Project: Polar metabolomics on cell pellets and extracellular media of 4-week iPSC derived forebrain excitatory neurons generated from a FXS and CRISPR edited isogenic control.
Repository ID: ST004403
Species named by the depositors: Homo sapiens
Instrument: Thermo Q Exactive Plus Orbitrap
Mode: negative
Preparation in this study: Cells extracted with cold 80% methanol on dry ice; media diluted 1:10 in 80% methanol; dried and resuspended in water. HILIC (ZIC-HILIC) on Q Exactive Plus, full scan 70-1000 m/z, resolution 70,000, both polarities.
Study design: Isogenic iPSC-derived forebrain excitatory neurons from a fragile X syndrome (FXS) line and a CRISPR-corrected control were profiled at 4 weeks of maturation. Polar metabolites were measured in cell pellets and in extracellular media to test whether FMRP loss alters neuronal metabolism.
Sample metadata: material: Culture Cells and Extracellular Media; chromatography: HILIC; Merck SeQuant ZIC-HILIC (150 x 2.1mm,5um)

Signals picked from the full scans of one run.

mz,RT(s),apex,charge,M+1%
234.063,4,1.1e5,-,-
266.105,4,7.8e4,-,-
108.027,6,1.1e5,-,-
215.009,8,1.1e5,-,-
135.044,9,1.4e5,-,-
204.052,9,1.1e5,-,-
157.086,11,1.6e5,-,-
214.092,11,1.3e5,-,-
201.041,11,1.1e5,-,-
82.048,11,1.0e5,-,-
174.050,11,7.9e4,-,-
145.015,12,1.2e5,-,-
131.090,12,9.3e4,-,-
139.070,12,8.5e4,-,-
158.081,12,8.3e4,-,-
233.079,12,7.6e4,-,-
199.098,14,1.2e5,-,-
112.014,14,8.0e4,-,-
133.065,15,1.2e5,-,-
178.098,17,1.0e5,-,-
265.085,17,7.5e4,-,-
117.020,18,7.3e5,-,-
106.036,18,2.5e5,-,-
96.032,18,1.6e5,-,-
216.052,18,1.6e5,-,-
126.066,18,1.4e5,-,-
127.014,18,1.3e5,-,-
179.093,18,1.3e5,-,-
181.072,18,1.2e5,-,-
148.014,18,1.2e5,-,-
174.030,18,1.2e5,-,-
208.063,18,1.1e5,-,-
258.100,18,1.1e5,-,-
185.070,18,1.0e5,-,-
280.096,18,8.2e4,-,-
269.080,18,7.9e4,-,-
103.039,19,1.1e5,-,-
188.065,19,8.6e4,-,-
136.990,21,8.3e4,-,-
143.082,21,8.3e4,-,-
117.928,22,1.6e5,-,-
121.028,27,4.1e5,-,-
212.075,34,1.1e5,-,-
226.073,40,1.0e5,-,-
119.035,40,9.8e4,-,-
232.084,40,8.5e4,-,-
170.046,40,8.2e4,-,-
212.057,40,8.2e4,-,-
207.088,40,8.0e4,-,-
119.048,40,7.6e4,-,-
206.046,54,8.6e4,-,-
158.081,56,8.5e4,-,-
84.019,57,7.8e4,-,-
80.964,62,4.4e5,-,-
76.003,62,1.7e5,-,-
123.044,66,8.8e4,-,-
215.010,67,9.0e4,-,-
117.019,69,1.3e5,-,-
126.030,70,9.6e4,-,-
201.089,70,9.5e4,-,-
143.035,70,8.0e4,-,-
241.084,72,1.1e5,-,-
257.116,72,9.4e4,-,-
218.104,72,8.6e4,-,-
94.003,78,2.5e5,-,-
76.003,78,2.5e5,-,-
76.987,78,2.1e5,-,-
104.024,78,1.6e5,-,-
230.105,78,1.4e5,-,-
148.062,78,1.2e5,-,-
229.084,78,1.0e5,-,-
119.035,78,1.0e5,-,-
170.046,78,9.2e4,-,-
100.998,79,9.2e4,-,-
174.078,81,2.3e5,-,-
117.019,81,2.0e5,-,-
187.073,81,9.0e4,-,-
197.083,81,8.8e4,-,-
106.036,81,8.6e4,-,-
149.054,81,8.5e4,-,-
227.105,81,8.3e4,-,-
109.003,81,7.8e4,-,-
80.010,83,1.2e5,-,-
80.964,85,5.0e5,-,-
117.020,86,1.6e5,-,-
84.019,86,1.1e5,-,-
106.048,86,1.1e5,-,-
172.957,91,3.3e5,-,-
117.019,91,1.6e5,-,-
228.932,91,1.3e5,-,-
154.946,91,1.2e5,-,-
170.996,94,1.3e5,-,-
100.998,97,8.1e4,-,-
80.964,98,5.2e5,-,-
225.089,98,3.0e5,-,-
243.100,98,1.6e5,-,-
95.979,98,1.4e5,-,-
180.077,98,1.4e5,-,-
149.082,98,9.4e4,-,-
149.071,98,8.2e4,-,-
188.939,98,7.7e4,-,-
122.966,100,8.8e4,-,-
96.976,101,9.1e4,-,-
159.030,102,2.4e5,-,-
117.019,102,2.3e5,-,-
224.094,102,1.5e5,-,-
218.068,102,1.4e5,-,-
227.105,102,1.3e5,-,-
132.039,102,1.2e5,-,-
220.084,102,9.9e4,-,-
244.084,102,9.2e4,-,-
76.987,105,2.1e5,-,-
73.016,105,1.5e5,-,-
162.066,107,6.6e5,-,-
98.023,107,6.5e5,-,-
93.008,107,5.8e5,-,-
173.083,107,5.0e5,-,-
96.055,107,3.8e5,-,-
116.024,107,3.6e5,-,-
158.046,107,3.2e5,-,-
152.046,107,3.2e5,-,-
161.082,107,3.1e5,-,-
120.019,107,2.6e5,-,-
165.077,107,2.6e5,-,-
138.030,107,2.6e5,-,-
166.061,107,2.5e5,-,-
135.067,107,2.5e5,-,-
191.093,107,2.3e5,-,-
147.030,107,2.3e5,-,-
76.003,107,2.2e5,-,-
178.061,107,2.1e5,-,-
146.054,107,2.1e5,-,-
188.094,107,2.0e5,-,-
117.019,107,1.9e5,-,-
132.019,107,1.9e5,-,-
176.057,107,1.5e5,-,-
199.073,107,1.5e5,-,-
153.030,107,1.3e5,-,-
118.004,107,1.2e5,-,-
115.014,107,1.1e5,-,-
170.046,107,1.1e5,-,-
135.038,107,1.0e5,-,-
137.071,107,9.5e4,-,-
125.071,107,9.3e4,-,-
141.030,107,9.0e4,-,-
144.019,107,8.9e4,-,-
190.062,107,8.5e4,-,-
227.069,107,8.1e4,-,-
106.036,107,7.9e4,-,-
175.062,111,7.2e5,1,10
144.056,111,6.7e5,-,-
198.078,111,6.0e5,-,-
189.078,111,6.0e5,-,-
172.062,111,5.8e5,-,-
177.077,111,5.4e5,-,-
187.062,111,4.8e5,-,-
173.046,111,4.7e5,-,-
146.035,111,4.7e5,-,-
160.051,111,4.1e5,-,-
133.040,111,4.1e5,-,-
210.078,111,4.0e5,-,-
119.024,111,4.0e5,-,-
216.089,111,3.7e5,-,-
183.067,111,3.6e5,-,-
214.073,111,3.4e5,-,-
190.073,111,3.3e5,-,-
225.089,111,3.3e5,1,13
135.055,111,3.3e5,-,-
184.062,111,3.3e5,-,-
200.094,111,3.2e5,-,-
201.078,111,3.2e5,-,-
212.094,111,3.1e5,-,-
156.056,111,3.0e5,-,-
119.060,111,2.9e5,-,-
174.067,111,2.8e5,-,-
123.019,111,2.8e5,-,-
196.062,111,2.8e5,-,-
164.046,111,2.7e5,-,-
228.089,111,2.7e5,-,-
203.093,111,2.6e5,-,-
162.078,111,2.4e5,-,-
191.057,111,2.4e5,-,-
188.057,111,2.3e5,-,-
158.072,111,2.2e5,-,-
142.040,111,2.1e5,-,-
117.019,111,2.0e5,-,-
200.057,111,2.0e5,-,-
169.051,111,1.9e5,-,-
199.062,111,1.9e5,-,-
176.082,111,1.9e5,-,-
243.100,111,1.7e5,-,-
205.073,111,1.7e5,-,-
143.035,111,1.6e5,-,-
179.057,111,1.6e5,-,-
226.073,111,1.6e5,-,-
176.046,111,1.6e5,-,-
158.035,111,1.5e5,-,-
172.070,111,1.5e5,-,-
255.100,111,1.5e5,-,-
182.047,111,1.5e5,-,-
241.084,111,1.5e5,-,-
203.057,111,1.5e5,-,-
218.104,111,1.4e5,-,-
215.093,111,1.4e5,-,-
229.084,111,1.4e5,-,-
197.083,111,1.3e5,-,-
227.105,111,1.3e5,-,-
223.074,111,1.3e5,-,-
232.084,111,1.2e5,-,-
267.100,111,1.2e5,-,-
201.089,111,1.2e5,-,-
266.116,111,1.1e5,-,-
212.057,111,1.1e5,-,-
269.116,111,1.1e5,-,-
147.055,111,1.1e5,-,-
158.054,111,1.1e5,-,-
240.089,111,1.1e5,-,-
217.073,111,1.1e5,-,-
149.035,111,1.0e5,-,-
253.085,111,9.5e4,-,-
181.051,111,9.3e4,-,-
244.084,111,9.3e4,-,-
222.078,111,9.2e4,-,-
131.090,111,8.9e4,-,-
119.035,111,8.7e4,-,-
131.060,111,8.5e4,-,-
151.070,111,8.2e4,-,-
188.082,111,8.0e4,-,-
174.041,111,8.0e4,-,-
240.100,111,8.0e4,-,-
246.100,111,7.9e4,-,-
279.164,113,9.7e4,-,-
309.175,113,8.8e4,-,-
91.021,114,7.0e5,-,-
297.153,114,5.2e5,1,18
146.071,116,6.3e5,-,-
213.089,116,4.7e5,-,-
89.013,116,3.3e5,-,-
228.089,116,2.6e5,-,-
237.089,116,2.3e5,-,-
230.105,116,1.8e5,1,4
185.046,116,1.6e5,-,-
241.084,116,1.5e5,-,-
242.105,116,1.5e5,-,-
172.051,116,1.4e5,-,-
224.094,116,1.4e5,-,-
255.100,116,1.4e5,-,-
115.029,116,1.4e5,-,-
117.045,116,1.3e5,-,-
252.100,116,1.3e5,-,-
251.105,116,1.2e5,-,-
106.048,116,1.2e5,-,-
108.032,116,1.2e5,-,-
230.068,116,1.1e5,-,-
266.117,116,1.1e5,-,-
257.116,116,1.0e5,-,-
220.084,116,9.3e4,-,-
264.101,116,8.7e4,-,-
226.110,116,8.1e4,-,-
149.009,117,3.7e5,-,-
240.058,117,3.3e5,1,7
166.040,117,3.3e5,-,-
241.057,117,2.5e5,-,-
314.078,117,2.5e5,-,-
224.027,117,2.1e5,-,-
315.076,117,1.8e5,1,17
298.047,117,9.3e4,-,-
115.058,117,7.8e4,-,-
297.047,117,4.6e5,-,-
108.019,118,6.5e5,-,-
76.003,118,4.3e5,-,-
76.987,118,3.5e5,-,-
94.003,118,3.4e5,-,-
225.089,118,2.7e5,-,-
98.035,118,2.2e5,-,-
117.019,118,2.1e5,-,-
371.066,118,1.1e5,1,21
139.014,118,8.4e4,-,-
225.025,119,1.4e5,-,-
252.073,120,2.7e5,1,13
353.049,120,1.7e5,-,-
449.152,120,1.2e5,1,27
225.186,120,8.9e4,-,-
269.132,120,8.4e4,1,16
135.011,120,8.1e4,-,-
374.245,120,7.0e5,1,22
530.104,120,9.0e4,-,-
213.186,121,2.3e5,-,-
268.069,121,1.0e5,-,-
568.056,122,1.3e5,-,-
199.170,123,6.1e5,1,24
269.140,123,3.6e5,-,-
138.066,124,5.7e5,-,-
468.025,124,4.1e5,-,-
135.030,124,2.7e5,-,-
269.212,124,1.8e5,-,-
153.030,124,1.3e5,-,-
467.792,124,3.5e5,-,-
125.035,126,4.2e5,-,-
265.108,126,2.5e5,-,-
185.154,126,2.5e5,-,-
228.089,126,1.2e5,-,-
171.138,127,6.0e5,-,-
87.042,127,5.5e5,-,-
104.141,127,3.2e5,-,-
117.284,127,3.2e5,-,-
490.111,127,2.6e5,-,-
97.045,127,2.0e5,-,-
113.023,127,1.4e5,-,-
104.366,127,1.4e5,-,-
468.463,127,7.0e5,-,-
552.113,127,4.7e5,-,-
87.041,128,6.1e5,-,-
236.079,128,1.6e5,-,-
263.033,128,1.4e5,-,-
78.955,130,4.1e5,-,-
468.016,130,4.0e5,-,-
211.134,130,2.2e5,-,-
468.213,130,3.3e5,-,-
253.145,130,2.6e5,-,-
269.249,130,1.1e5,-,-
121.028,131,3.8e5,-,-
420.069,131,3.7e5,-,-
454.115,131,3.4e5,1,31
167.037,131,1.1e5,-,-
158.081,131,8.9e4,-,-
228.205,131,7.9e4,-,-
221.082,133,1.4e5,-,-
115.058,133,1.0e5,-,-
467.793,133,1.9e5,-,-
165.077,134,2.6e5,-,-
107.037,134,1.6e5,-,-
205.092,134,1.5e5,-,-
568.056,134,1.4e5,-,-
500.118,134,1.3e5,-,-
155.107,134,1.3e5,-,-
212.075,134,1.1e5,-,-
141.030,134,7.9e4,-,-
137.071,135,9.5e4,-,-
234.113,137,3.1e5,-,-
76.987,138,1.6e5,-,-
157.086,138,1.3e5,-,-
351.034,138,1.2e5,-,-
154.086,138,9.0e4,-,-
431.136,138,7.9e4,-,-
440.098,140,1.6e5,-,-
200.129,141,1.9e5,-,-
530.104,141,8.1e4,1,22
239.140,143,1.4e5,-,-
135.011,143,9.3e4,-,-
415.140,143,2.7e5,1,22
185.027,144,5.9e5,-,-
129.091,144,4.3e5,-,-
207.012,144,1.4e5,-,-
350.028,144,8.5e4,-,-
152.046,146,7.4e5,-,-
117.020,146,7.2e5,-,-
135.067,146,7.1e5,-,-
174.078,146,7.0e5,-,-
188.057,146,6.8e5,-,-
89.013,146,6.8e5,-,-
162.078,146,6.8e5,-,-
96.008,146,6.5e5,-,-
160.062,146,6.5e5,-,-
191.057,146,6.4e5,-,-
203.093,146,6.3e5,-,-
159.030,146,6.2e5,-,-
196.062,146,6.2e5,-,-
147.030,146,6.1e5,-,-
174.067,146,6.1e5,-,-
228.089,146,6.0e5,1,15
191.093,146,5.9e5,-,-
155.035,146,5.5e5,-,-
140.046,146,5.4e5,-,-
212.094,146,5.3e5,-,-
98.035,146,5.2e5,-,-
179.057,146,5.2e5,-,-
151.050,146,5.2e5,-,-
188.094,146,5.1e5,-,-
237.089,146,5.0e5,-,-
239.105,146,4.8e5,-,-
211.073,146,4.7e5,-,-
151.062,146,4.7e5,-,-
142.040,146,4.7e5,-,-
205.073,146,4.7e5,-,-
158.035,146,4.6e5,-,-
148.062,146,4.5e5,-,-
176.046,146,4.5e5,-,-
115.014,146,4.5e5,-,-
193.072,146,4.4e5,-,-
243.100,146,4.3e5,-,-
97.003,146,4.2e5,-,-
241.084,146,4.2e5,-,-
230.105,146,4.2e5,-,-
199.062,146,4.1e5,-,-
104.024,146,4.1e5,-,-
143.035,146,4.1e5,-,-
229.084,146,4.1e5,-,-
94.040,146,4.0e5,-,-
137.046,146,4.0e5,-,-
